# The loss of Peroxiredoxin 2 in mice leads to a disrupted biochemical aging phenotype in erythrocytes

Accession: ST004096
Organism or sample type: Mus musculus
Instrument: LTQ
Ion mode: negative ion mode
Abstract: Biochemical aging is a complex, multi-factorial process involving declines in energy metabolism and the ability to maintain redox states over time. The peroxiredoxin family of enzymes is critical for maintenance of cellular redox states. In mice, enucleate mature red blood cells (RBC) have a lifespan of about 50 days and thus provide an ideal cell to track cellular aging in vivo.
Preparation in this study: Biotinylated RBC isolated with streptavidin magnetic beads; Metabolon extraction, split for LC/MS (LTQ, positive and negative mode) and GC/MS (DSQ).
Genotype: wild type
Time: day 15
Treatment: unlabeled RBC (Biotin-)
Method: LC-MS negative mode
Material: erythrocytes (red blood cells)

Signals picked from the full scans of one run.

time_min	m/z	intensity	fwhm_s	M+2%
3.14	435.2	1.3e3	4	-
3.15	385.1	5.0e3	2	-
3.15	192.2	3.8e3	2	-
3.15	775.8	2.7e3	3	-
3.16	411.4	2.8e3	2	-
3.16	409.7	2.1e3	5	-
3.16	361.1	1.3e3	3	-
3.17	315.2	2.0e3	4	-
3.18	237.2	1.9e3	2	-
3.19	462.2	1.0e4	2	-
3.19	356.4	1.9e3	8	-
3.19	373.4	1.8e3	5	-
3.19	419.4	1.7e3	3	-
3.19	464.3	1.6e3	3	-
3.19	651.3	1.4e3	3	-
3.19	250.2	1.5e3	4	-
3.22	267.1	2.8e3	16	-
3.22	266.7	3.0e3	10	-
3.22	524.6	1.9e3	3	-
3.22	446.8	1.6e3	5	-
3.22	328.1	1.5e3	9	-
3.23	120.3	2.9e3	33	-
3.23	385.1	2.8e3	5	-
3.23	470.2	2.8e3	2	-
3.23	331.0	2.2e3	3	-
3.23	344.9	1.8e3	5	-
3.23	448.5	1.5e3	3	-
3.24	691.5	2.5e3	4	-
3.24	290.8	1.9e3	4	-
3.25	194.3	3.7e3	9	-
3.25	540.4	1.9e3	5	-
3.25	474.1	1.7e3	2	-
3.25	503.4	1.6e3	4	-
3.25	197.1	5.7e3	4	-
3.26	329.3	1.8e3	5	-
3.26	272.5	1.8e3	17	-
3.27	202.2	4.7e3	3	-
3.27	217.1	2.3e3	15	-
3.27	301.1	2.0e3	11	-
3.28	362.8	1.5e3	6	-
